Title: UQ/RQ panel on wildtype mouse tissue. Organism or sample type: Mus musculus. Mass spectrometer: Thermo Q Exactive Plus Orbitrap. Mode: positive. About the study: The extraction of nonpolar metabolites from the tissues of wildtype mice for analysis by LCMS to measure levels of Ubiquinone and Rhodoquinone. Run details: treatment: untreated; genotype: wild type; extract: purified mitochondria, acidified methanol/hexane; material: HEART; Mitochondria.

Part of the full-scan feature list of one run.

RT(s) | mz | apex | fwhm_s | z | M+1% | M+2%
592 | 842.435 | 3.2e4 | 3 | - | - | -
592 | 894.475 | 2.6e4 | 6 | - | - | -
592 | 929.577 | 1.6e4 | 5 | - | - | -
592 | 940.486 | 3.1e4 | 10 | - | - | -
592 | 978.467 | 2.3e4 | 7 | - | - | -
592 | 847.476 | 1.9e4 | 4 | - | - | -
592 | 960.547 | 1.8e4 | 5 | - | - | -
592 | 758.231 | 2.4e4 | 2 | - | - | -
592 | 724.533 | 1.7e4 | 3 | - | - | -
592 | 835.631 | 2.4e4 | 7 | - | - | -
592 | 826.671 | 2.3e4 | 2 | - | - | -
592 | 820.593 | 1.6e4 | 7 | - | - | -
593 | 901.522 | 2.2e4 | 3 | - | - | -
593 | 752.559 | 1.9e4 | 2 | - | - | -
593 | 868.468 | 1.6e4 | 6 | - | - | -
593 | 882.473 | 1.4e4 | 3 | - | - | -
593 | 908.629 | 1.5e4 | 2 | - | - | -
593 | 834.512 | 2.0e4 | 2 | - | - | -
593 | 884.504 | 1.8e4 | 1 | - | - | -
593 | 931.516 | 2.8e4 | 3 | - | - | -
593 | 920.498 | 1.8e4 | 7 | - | - | -
593 | 867.465 | 1.4e4 | 5 | - | - | -
593 | 881.486 | 1.7e4 | 2 | - | - | -
594 | 835.639 | 1.8e4 | 2 | - | - | -
594 | 882.607 | 1.9e4 | 6 | - | - | -
594 | 732.556 | 1.9e4 | 2 | 1 | 62 | -
594 | 600.503 | 1.4e4 | 4 | - | - | -
595 | 843.680 | 1.4e4 | 2 | - | - | -
595 | 903.560 | 2.3e4 | 1 | - | - | -
595 | 852.472 | 2.1e4 | 2 | 1 | 76 | -
595 | 842.461 | 2.0e4 | 5 | - | - | -
595 | 934.531 | 1.4e4 | 2 | - | - | -
595 | 864.589 | 2.6e4 | 2 | - | - | -
595 | 900.518 | 1.8e4 | 4 | - | - | -
595 | 732.550 | 2.1e4 | 7 | - | - | -
595 | 771.516 | 1.5e4 | 10 | - | - | -
595 | 736.582 | 1.9e4 | 1 | - | - | -
595 | 851.477 | 1.9e4 | 4 | - | - | -
595 | 854.579 | 1.7e4 | 6 | - | - | -
595 | 832.651 | 1.5e4 | 1 | - | - | -
596 | 903.588 | 2.7e4 | 3 | - | - | -
596 | 752.546 | 1.6e4 | 9 | - | - | -
596 | 800.642 | 1.9e4 | 2 | - | - | -
596 | 804.569 | 1.8e4 | 1 | - | - | -
596 | 834.512 | 1.6e4 | 1 | - | - | -
596 | 775.606 | 1.5e4 | 2 | - | - | -
597 | 929.579 | 1.4e4 | 3 | - | - | -
597 | 796.579 | 2.1e4 | 2 | - | - | -
597 | 878.489 | 1.8e4 | 1 | - | - | -
597 | 832.652 | 1.5e4 | 1 | - | - | -
597 | 882.630 | 2.6e4 | 2 | - | - | -
597 | 927.525 | 2.5e4 | 2 | - | - | -
597 | 820.598 | 1.5e4 | 1 | - | - | -
598 | 801.685 | 2.3e4 | 7 | - | - | -
598 | 901.541 | 1.4e4 | 2 | - | - | -
598 | 917.476 | 1.7e4 | 2 | - | - | -
598 | 913.607 | 1.8e4 | 1 | - | - | -
598 | 794.559 | 1.5e4 | 1 | - | - | -
598 | 743.547 | 1.4e4 | 6 | - | - | -
599 | 800.656 | 2.1e4 | 2 | - | - | -
599 | 820.590 | 1.5e4 | 2 | - | - | -
599 | 903.567 | 1.8e4 | 1 | - | - | -
599 | 881.606 | 1.7e4 | 6 | - | - | -
600 | 796.575 | 1.8e4 | 4 | - | - | -
600 | 868.621 | 1.7e4 | 2 | - | - | -
600 | 850.490 | 1.5e4 | 1 | - | - | -
600 | 826.669 | 1.6e4 | 1 | - | - | -
600 | 880.483 | 1.6e4 | 1 | - | - | -
600 | 916.520 | 1.9e4 | 3 | - | - | -
600 | 833.665 | 1.6e4 | 4 | - | - | -
601 | 868.606 | 1.8e4 | 1 | - | - | -
601 | 917.508 | 1.8e4 | 2 | - | - | -
601 | 697.480 | 2.1e4 | 6 | - | - | -
601 | 934.558 | 3.3e4 | 4 | - | - | -
601 | 884.528 | 2.7e4 | 4 | - | - | -
601 | 832.662 | 2.2e4 | 3 | - | - | -
601 | 880.497 | 2.8e4 | 2 | - | - | -
601 | 848.522 | 2.6e4 | 3 | - | - | -
601 | 805.558 | 1.7e4 | 5 | - | - | -
601 | 923.727 | 1.5e4 | 4 | - | - | -
601 | 835.657 | 2.0e4 | 4 | - | - | -
601 | 989.488 | 1.6e4 | 3 | 1 | 89 | -
602 | 908.508 | 3.0e4 | 3 | - | - | -
602 | 866.580 | 2.2e4 | 2 | - | - | -
602 | 883.506 | 2.2e4 | 3 | - | - | -
602 | 999.519 | 2.1e4 | 2 | - | - | -
602 | 918.543 | 1.5e4 | 1 | - | - | -
602 | 839.530 | 2.8e4 | 1 | - | - | -
602 | 877.574 | 2.5e4 | 2 | - | - | -
602 | 850.541 | 1.9e4 | 2 | - | - | -
602 | 824.554 | 1.5e4 | 1 | - | - | -
602 | 913.591 | 2.6e4 | 5 | - | - | -
602 | 821.531 | 1.4e4 | 3 | - | - | -
602 | 935.572 | 2.4e4 | 4 | - | - | -
602 | 922.725 | 2.3e4 | 4 | - | - | -
602 | 757.558 | 1.6e4 | 5 | - | - | -
602 | 619.311 | 1.9e4 | 2 | - | - | -
603 | 877.565 | 2.0e4 | 1 | - | - | -
603 | 794.573 | 1.7e4 | 5 | - | - | -
603 | 878.595 | 1.9e4 | 3 | - | - | -
603 | 832.563 | 2.5e4 | 2 | - | - | -
603 | 944.505 | 2.1e4 | 1 | - | - | -
603 | 854.594 | 2.1e4 | 3 | - | - | -
603 | 874.720 | 1.6e4 | 5 | - | - | -
603 | 892.667 | 2.6e4 | 2 | - | - | -
603 | 947.497 | 2.5e4 | 3 | - | - | -
603 | 842.560 | 1.8e4 | 1 | - | - | -
603 | 800.641 | 1.4e4 | 1 | - | - | -
604 | 828.517 | 2.7e4 | 5 | 1 | 50 | -
604 | 874.746 | 1.8e4 | 2 | - | - | -
604 | 850.493 | 1.8e4 | 8 | - | - | -
604 | 901.528 | 1.5e4 | 2 | - | - | -
604 | 822.523 | 1.8e4 | 1 | - | - | -
604 | 948.506 | 1.7e4 | 2 | 1 | 71 | -
604 | 772.585 | 2.1e4 | 4 | - | - | -
604 | 799.544 | 1.9e4 | 4 | - | - | -
604 | 929.573 | 1.5e4 | 2 | - | - | -
604 | 877.552 | 1.6e4 | 5 | - | - | -
604 | 826.669 | 1.4e4 | 8 | - | - | -
604 | 878.542 | 1.7e4 | 1 | - | - | -
604 | 874.487 | 2.1e4 | 2 | - | - | -
605 | 842.570 | 1.9e4 | 1 | - | - | -
605 | 844.473 | 1.5e4 | 6 | - | - | -
605 | 847.632 | 1.8e4 | 3 | - | - | -
605 | 878.573 | 1.4e4 | 1 | - | - | -
605 | 874.496 | 1.8e4 | 6 | - | - | -
605 | 848.654 | 1.4e4 | 1 | - | - | -
605 | 832.581 | 2.0e4 | 2 | 1 | 42 | -
605 | 913.581 | 1.4e4 | 1 | - | - | -
606 | 881.620 | 2.4e4 | 3 | - | - | -
606 | 708.505 | 1.5e4 | 1 | - | - | -
606 | 892.652 | 3.2e4 | 34 | - | - | -
606 | 776.554 | 1.8e4 | 9 | - | - | -
606 | 796.572 | 2.0e4 | 13 | - | - | -
607 | 874.746 | 2.2e4 | 2 | - | - | -
607 | 868.604 | 2.2e4 | 9 | - | - | -
607 | 903.584 | 2.2e4 | 9 | - | - | -
607 | 908.643 | 2.4e4 | 14 | - | - | -
607 | 842.562 | 2.3e4 | 7 | - | - | -
607 | 845.613 | 1.6e4 | 22 | - | - | -
608 | 945.485 | 2.0e4 | 6 | - | - | -
608 | 834.240 | 1.6e4 | 15 | - | - | -
608 | 793.565 | 2.8e4 | 80 | 1 | 37 | -
608 | 631.555 | 2.7e4 | 54 | - | - | -
608 | 864.573 | 2.5e4 | 6 | - | - | -
609 | 844.472 | 1.5e4 | 9 | 1 | 79 | -
609 | 944.479 | 2.8e4 | 14 | - | - | -
609 | 800.649 | 2.3e4 | 5 | - | - | -
609 | 600.508 | 1.5e4 | 2 | - | - | -
610 | 800.638 | 2.3e4 | 2 | - | - | -
610 | 913.573 | 1.7e4 | 12 | - | - | -
610 | 826.686 | 1.6e4 | 2 | - | - | -
610 | 749.518 | 2.5e4 | 46 | - | - | -
611 | 874.744 | 2.0e4 | 2 | - | - | -
611 | 770.570 | 1.8e4 | 8 | - | - | -
611 | 832.590 | 2.1e4 | 5 | 1 | 47 | -
611 | 843.665 | 1.4e4 | 22 | - | - | -
611 | 872.635 | 2.3e4 | 38 | - | - | -
612 | 775.601 | 1.6e4 | 17 | - | - | -
612 | 600.500 | 1.4e4 | 4 | - | - | -
612 | 800.652 | 2.3e4 | 4 | - | - | -
612 | 927.522 | 2.0e4 | 17 | - | - | -
612 | 765.523 | 2.3e4 | 26 | - | - | -
612 | 842.559 | 2.3e4 | 9 | - | - | -
612 | 720.559 | 1.7e4 | 18 | - | - | -
613 | 742.544 | 2.9e4 | 35 | - | - | -
613 | 776.562 | 1.5e4 | 1 | - | - | -
613 | 926.525 | 2.8e4 | 5 | - | - | -
613 | 832.580 | 1.5e4 | 1 | - | - | -
613 | 874.718 | 1.8e4 | 3 | - | - | -
614 | 877.550 | 1.4e4 | 4 | - | - | -
614 | 842.552 | 2.1e4 | 2 | - | - | -
614 | 835.623 | 3.1e4 | 11 | - | - | -
614 | 747.582 | 2.9e4 | 64 | - | - | -
614 | 864.567 | 2.4e4 | 6 | - | - | -
614 | 776.550 | 1.9e4 | 4 | - | - | -
614 | 801.678 | 2.0e4 | 1 | 1 | 56 | -
614 | 866.591 | 2.4e4 | 21 | - | - | -
615 | 903.584 | 2.1e4 | 4 | - | - | -
615 | 752.541 | 1.7e4 | 13 | 1 | 54 | -
615 | 883.605 | 1.6e4 | 14 | - | - | -
615 | 750.531 | 1.7e4 | 2 | - | - | -
615 | 800.643 | 2.5e4 | 4 | - | - | -
616 | 770.571 | 1.7e4 | 12 | - | - | -
616 | 868.606 | 1.7e4 | 7 | - | - | -
616 | 752.541 | 1.6e4 | 2 | - | - | -
617 | 931.522 | 1.9e4 | 2 | 1 | 60 | -
617 | 847.627 | 2.0e4 | 15 | - | - | -
617 | 881.616 | 2.7e4 | 18 | - | - | -
617 | 842.665 | 2.6e4 | 55 | - | - | -
617 | 926.521 | 2.0e4 | 1 | - | - | -
617 | 861.532 | 1.6e4 | 2 | - | - | -
617 | 874.717 | 1.8e4 | 4 | - | - | -
617 | 927.755 | 2.6e4 | 18 | - | - | -
617 | 861.522 | 1.5e4 | 2 | - | - | -
618 | 908.638 | 1.9e4 | 8 | - | - | -
618 | 874.744 | 2.6e4 | 9 | - | - | -
619 | 767.559 | 2.9e4 | 34 | - | - | -
619 | 745.560 | 1.5e4 | 27 | - | - | -
619 | 864.574 | 2.0e4 | 1 | - | - | -
